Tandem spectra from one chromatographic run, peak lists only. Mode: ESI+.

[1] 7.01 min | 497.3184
strong (>30%): 497.318
weak (<5%): 80.946 89.058 133.082 376.195 379.163 385.176 397.168 415.179 433.182 494.311 494.810 495.310

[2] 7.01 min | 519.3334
strong (>30%): 517.372 519.332
weak (<5%): 109.099 385.182 395.128 413.147 516.320 516.825

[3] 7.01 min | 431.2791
strong (>30%): 429.318 431.279
medium (5-30%): 428.271
weak (<5%): 428.769

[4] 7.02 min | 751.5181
strong (>30%): 751.519

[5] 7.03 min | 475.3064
strong (>30%): 475.305
medium (5-30%): 473.344
weak (<5%): 89.058 133.085 395.137 472.295 472.789

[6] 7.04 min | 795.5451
strong (>30%): 795.545

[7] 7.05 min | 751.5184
strong (>30%): 751.518

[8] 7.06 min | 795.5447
strong (>30%): 795.545

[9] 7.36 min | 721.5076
strong (>30%): 721.508
weak (<5%): 184.072 719.489

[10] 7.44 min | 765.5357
strong (>30%): 765.533
weak (<5%): 765.401

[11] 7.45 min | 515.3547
strong (>30%): 515.356
medium (5-30%): 477.334 513.369

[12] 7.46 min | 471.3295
strong (>30%): 471.328
weak (<5%): 469.349

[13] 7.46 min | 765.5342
strong (>30%): 765.532
medium (5-30%): 763.536

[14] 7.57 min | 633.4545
strong (>30%): 631.418 633.455
medium (5-30%): 184.073 541.288 630.238
weak (<5%): 631.312

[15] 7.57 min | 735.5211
strong (>30%): 735.522
medium (5-30%): 615.425
weak (<5%): 637.073 689.355 732.487

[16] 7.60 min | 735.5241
strong (>30%): 735.522
weak (<5%): 615.428 616.430 689.343 732.493 733.401 733.484

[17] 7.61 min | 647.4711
strong (>30%): 647.472
medium (5-30%): 337.107 645.452
weak (<5%): 645.395

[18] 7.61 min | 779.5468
strong (>30%): 779.551
weak (<5%): 777.526

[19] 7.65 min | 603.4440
strong (>30%): 603.444
medium (5-30%): 601.427
weak (<5%): 601.366

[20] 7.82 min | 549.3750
strong (>30%): 549.377
medium (5-30%): 546.412 547.364
weak (<5%): 381.183 508.306 509.362

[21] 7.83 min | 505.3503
strong (>30%): 505.347
medium (5-30%): 337.161 449.308 502.381

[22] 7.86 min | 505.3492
strong (>30%): 505.349

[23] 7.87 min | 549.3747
strong (>30%): 549.375
medium (5-30%): 546.423 547.360
weak (<5%): 338.110 480.350

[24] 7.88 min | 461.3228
strong (>30%): 461.323
medium (5-30%): 135.117 422.342 423.348 440.364 458.357

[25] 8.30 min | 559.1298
strong (>30%): 559.130
weak (<5%): 209.031 224.059 301.063 355.074 357.064 557.384

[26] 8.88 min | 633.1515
strong (>30%): 633.150
weak (<5%): 208.036 223.062 224.061 225.044 225.063 267.002 268.005 268.994 281.052 283.050 285.007 286.999 299.061 301.059 341.014 342.017 343.012 355.068 356.069 357.069 358.068 361.024 373.097 630.460 631.398

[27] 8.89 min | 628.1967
strong (>30%): 223.062 281.051 285.009 355.069 356.070
medium (5-30%): 73.045 147.064 149.044 207.030 224.063 225.042 227.037 266.998 267.995 282.051 299.062 300.062 341.017 342.021 343.015 357.068 358.067 359.027 371.098 372.101 373.094 429.084
weak (<5%): 221.083 268.998 283.042 286.008 301.062 360.027 361.025 430.086 625.041

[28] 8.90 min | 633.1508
strong (>30%): 633.148
medium (5-30%): 223.061
weak (<5%): 73.045 225.053 267.007 282.051 283.049 285.010 355.066 356.071 357.064

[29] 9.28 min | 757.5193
strong (>30%): 757.518
medium (5-30%): 184.070
weak (<5%): 184.885

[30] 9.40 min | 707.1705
strong (>30%): 707.168
weak (<5%): 184.073 223.061 224.064 281.051 285.012 286.008 297.083 299.062 300.057 301.061 341.018 342.015 343.015 355.069 356.067 357.065 358.069 359.024 360.029 371.097 372.102 373.100 431.083

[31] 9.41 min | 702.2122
strong (>30%): 223.063 281.050 355.069 356.072
medium (5-30%): 147.064 149.045 184.072 207.032 224.064 225.041 266.997 268.993 282.051 285.007 286.007 297.080 299.059 300.061 341.015 342.017 343.017 357.067 359.027 360.024 371.098 372.100 373.097 429.087 430.087 431.086
weak (<5%): 73.044 267.999 324.981 356.026 361.022 445.116

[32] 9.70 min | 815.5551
strong (>30%): 815.559
medium (5-30%): 814.550 815.059

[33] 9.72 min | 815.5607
strong (>30%): 815.561
medium (5-30%): 184.071 190.902

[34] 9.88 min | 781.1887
strong (>30%): 781.189
medium (5-30%): 355.070 356.070 357.070
weak (<5%): 149.044 223.060 224.064 225.056 266.996 268.992 281.047 282.050 283.051 284.812 285.000 298.081 299.062 300.065 301.058 341.017 342.022 343.015 356.032 357.038 358.073 359.030 359.075 361.022 371.099 372.095 373.096 374.094 429.092 430.088 432.082 505.109

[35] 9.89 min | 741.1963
strong (>30%): 147.064 221.083 281.050 299.060 341.017 359.027 415.037
medium (5-30%): 73.046 148.066 149.044 167.055 207.031 222.083 225.042 239.090 266.999 282.052 283.047 285.010 300.061 301.061 326.964 342.020 343.016 344.013 344.976 355.069 356.071 360.027 361.018 416.040 417.030 418.031 429.088 430.091 503.105

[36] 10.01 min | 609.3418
strong (>30%): 607.322 609.340

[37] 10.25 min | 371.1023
strong (>30%): 368.388 369.392
medium (5-30%): 102.089 116.107 285.010

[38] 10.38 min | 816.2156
strong (>30%): 221.083 281.050 355.069
medium (5-30%): 73.046 147.064 149.044 207.033 222.083 225.041 239.096 266.997 282.050 283.048 285.007 299.060 300.059 301.056 326.964 341.017 342.016 356.073 357.069 359.025 400.987 415.033 416.036 429.085
weak (<5%): 167.053 223.082 240.096 281.018 286.007 287.005 327.968 344.975 402.983

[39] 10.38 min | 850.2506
strong (>30%): 355.069 371.100
medium (5-30%): 221.084 223.063 266.996 281.049 282.050 283.048 285.010 297.081 299.060 341.016 356.070 357.068 359.028 372.099 373.097 429.086 430.086 445.119
weak (<5%): 147.066 149.041 167.052 207.031 224.060 225.039 286.004 300.063 342.016 343.023 360.034 431.079 446.121 505.106

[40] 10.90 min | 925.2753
strong (>30%): 341.019 355.069 356.069 371.100 429.089
medium (5-30%): 221.084 223.062 266.997 281.048 282.049 285.011 297.080 299.060 301.056 342.016 343.017 357.069 359.025 360.026 372.100 373.097 430.088 431.085 445.118 446.122
weak (<5%): 147.064 149.043 225.043 268.993 283.048 298.085 300.062 358.063 361.025 415.031 432.090

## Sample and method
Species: Homo sapiens
Acquired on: maXis
Study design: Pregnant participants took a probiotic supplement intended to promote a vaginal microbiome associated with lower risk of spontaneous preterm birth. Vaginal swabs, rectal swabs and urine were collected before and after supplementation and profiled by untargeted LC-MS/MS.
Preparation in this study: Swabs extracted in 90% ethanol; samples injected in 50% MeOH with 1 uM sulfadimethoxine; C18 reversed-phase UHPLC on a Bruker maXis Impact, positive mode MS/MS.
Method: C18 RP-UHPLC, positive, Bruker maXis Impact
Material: vaginal swab
Clinical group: pregnant
Treatment: before probiotic supplement
Data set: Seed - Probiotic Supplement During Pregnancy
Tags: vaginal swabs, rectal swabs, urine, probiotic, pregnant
